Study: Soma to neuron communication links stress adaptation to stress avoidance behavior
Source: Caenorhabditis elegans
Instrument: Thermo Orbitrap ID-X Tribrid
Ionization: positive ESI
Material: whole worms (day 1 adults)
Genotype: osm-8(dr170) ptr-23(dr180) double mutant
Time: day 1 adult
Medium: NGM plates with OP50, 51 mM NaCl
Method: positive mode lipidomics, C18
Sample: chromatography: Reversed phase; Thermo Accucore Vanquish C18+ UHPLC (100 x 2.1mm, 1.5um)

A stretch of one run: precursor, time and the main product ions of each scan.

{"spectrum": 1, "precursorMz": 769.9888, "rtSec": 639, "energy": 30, "mzs": [184.0733], "intensities": [1.00]}

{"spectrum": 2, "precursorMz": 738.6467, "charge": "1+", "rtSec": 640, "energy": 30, "mzs": [184.0734], "intensities": [1.00]}

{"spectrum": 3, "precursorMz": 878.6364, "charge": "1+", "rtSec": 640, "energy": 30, "mzs": [120.6701,130.2414,184.0732,220.4406,248.3986,322.2288,356.6219,820.5766], "intensities": [0.04,0.03,1.00,0.04,0.04,0.04,0.04,0.05]}

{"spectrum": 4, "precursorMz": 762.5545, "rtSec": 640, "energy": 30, "mzs": [86.0963,146.9821,184.0729,331.2668,578.5639,579.5695,609.4885,702.5608,703.5636], "intensities": [0.17,0.32,1.00,0.08,0.54,0.39,0.12,0.36,0.40]}

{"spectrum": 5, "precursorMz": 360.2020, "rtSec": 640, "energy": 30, "mzs": [52.9029,52.9823,163.8977,235.9536,330.2495], "intensities": [0.87,0.96,0.97,1.00,0.99]}

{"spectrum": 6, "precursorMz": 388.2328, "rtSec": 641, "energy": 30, "mzs": [55.6644,88.1122,99.0809], "intensities": [0.50,1.00,0.62]}

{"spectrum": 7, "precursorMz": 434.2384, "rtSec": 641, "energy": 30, "mzs": [70.0293,87.8955,97.0638,141.0405], "intensities": [0.85,0.88,0.94,1.00]}

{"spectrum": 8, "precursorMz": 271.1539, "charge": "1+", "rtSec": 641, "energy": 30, "mzs": [62.2637,106.6086,146.9796,237.8733], "intensities": [1.00,0.94,0.90,0.87]}

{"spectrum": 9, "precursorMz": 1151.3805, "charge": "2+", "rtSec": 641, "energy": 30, "mzs": [163.5882,184.0736,227.7401,244.1820,244.8354,310.3083,1235.8822,1457.6396,2230.0554], "intensities": [0.17,1.00,0.16,0.17,0.17,0.17,0.19,0.18,0.22]}

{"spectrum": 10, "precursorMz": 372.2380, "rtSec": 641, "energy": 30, "mzs": [61.0292,88.1117,191.9600,301.3576], "intensities": [0.68,1.00,0.69,0.79]}

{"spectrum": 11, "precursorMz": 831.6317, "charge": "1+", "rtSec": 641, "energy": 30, "mzs": [146.9816,184.0729,185.0770,544.3712,648.5066,792.2774], "intensities": [0.60,1.00,0.19,0.09,0.44,0.12]}

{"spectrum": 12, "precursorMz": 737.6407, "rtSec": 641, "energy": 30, "mzs": [184.0733], "intensities": [1.00]}

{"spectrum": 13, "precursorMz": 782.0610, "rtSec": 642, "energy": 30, "mzs": [86.0963,184.0732], "intensities": [0.03,1.00]}

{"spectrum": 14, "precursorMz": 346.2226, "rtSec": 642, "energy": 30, "mzs": [56.9751,84.8878,101.9903,185.2013], "intensities": [0.89,0.79,1.00,0.93]}

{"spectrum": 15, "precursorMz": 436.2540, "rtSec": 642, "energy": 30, "mzs": [112.0154,149.0233,211.8372,390.9535], "intensities": [0.50,1.00,0.39,0.35]}

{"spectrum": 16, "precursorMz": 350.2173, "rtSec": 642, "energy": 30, "mzs": [59.8924,80.8723,197.3334,216.4488], "intensities": [0.98,0.96,1.00,0.94]}

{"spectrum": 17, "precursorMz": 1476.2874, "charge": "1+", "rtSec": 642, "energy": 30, "mzs": [184.0730,185.0768,379.1131,738.6550,1163.6749,1305.4989], "intensities": [1.00,0.07,0.03,0.03,0.03,0.03]}

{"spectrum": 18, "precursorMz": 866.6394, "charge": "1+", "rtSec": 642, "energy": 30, "mzs": [184.0730,279.6158,462.7620,501.4711], "intensities": [1.00,0.08,0.08,0.08]}

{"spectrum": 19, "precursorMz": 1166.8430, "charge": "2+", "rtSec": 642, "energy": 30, "mzs": [180.4890,184.0740,291.5518,321.4824,655.4860,1038.4215], "intensities": [0.22,1.00,0.22,0.26,0.26,0.26]}

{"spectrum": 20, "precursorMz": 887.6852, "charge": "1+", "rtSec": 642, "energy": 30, "mzs": [184.0731,301.0133,305.7917,341.3036,400.8833,502.3339,690.3132,770.5613], "intensities": [1.00,0.08,0.06,0.08,0.05,0.09,0.06,0.07]}

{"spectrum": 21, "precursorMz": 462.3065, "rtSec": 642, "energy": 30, "mzs": [85.0637,88.1118,247.1585,248.1881,297.2623,323.0358,418.1453], "intensities": [0.46,1.00,0.54,0.52,0.46,0.42,0.46]}

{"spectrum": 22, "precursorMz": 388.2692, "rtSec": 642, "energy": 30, "mzs": [78.0984,88.1120,95.0981,217.1601,311.2921], "intensities": [0.56,1.00,0.63,0.57,0.60]}

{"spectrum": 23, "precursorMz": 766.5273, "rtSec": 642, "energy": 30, "mzs": [93.0701,146.9821,184.0732,214.8789,625.5197], "intensities": [0.17,0.17,1.00,0.14,0.21]}

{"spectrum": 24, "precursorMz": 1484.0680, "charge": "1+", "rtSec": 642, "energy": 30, "mzs": [184.0733,185.0770,287.2726,770.5703,771.5745], "intensities": [1.00,0.06,0.03,0.07,0.07]}

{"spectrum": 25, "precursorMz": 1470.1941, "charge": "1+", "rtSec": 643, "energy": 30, "mzs": [184.0732,732.5601], "intensities": [1.00,0.05]}

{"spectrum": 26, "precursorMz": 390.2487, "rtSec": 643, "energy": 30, "mzs": [64.8862,88.1119,149.0231,167.0344], "intensities": [0.09,0.24,1.00,0.12]}

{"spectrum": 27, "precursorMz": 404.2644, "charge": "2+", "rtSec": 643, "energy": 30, "mzs": [88.1119,117.1215,186.5683,260.7144], "intensities": [1.00,0.75,0.60,0.68]}

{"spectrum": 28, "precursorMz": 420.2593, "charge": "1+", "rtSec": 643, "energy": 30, "mzs": [62.9491,125.0539,280.9429,355.3386], "intensities": [0.81,0.90,0.86,1.00]}

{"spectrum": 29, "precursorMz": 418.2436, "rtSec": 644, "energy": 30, "mzs": [55.2652,59.0607,88.1122,102.0275,131.7094], "intensities": [0.62,0.70,1.00,0.63,0.63]}

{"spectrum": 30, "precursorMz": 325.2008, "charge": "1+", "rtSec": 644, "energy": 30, "mzs": [108.6658,123.0802,274.3083,313.2565], "intensities": [0.97,1.00,0.77,0.95]}
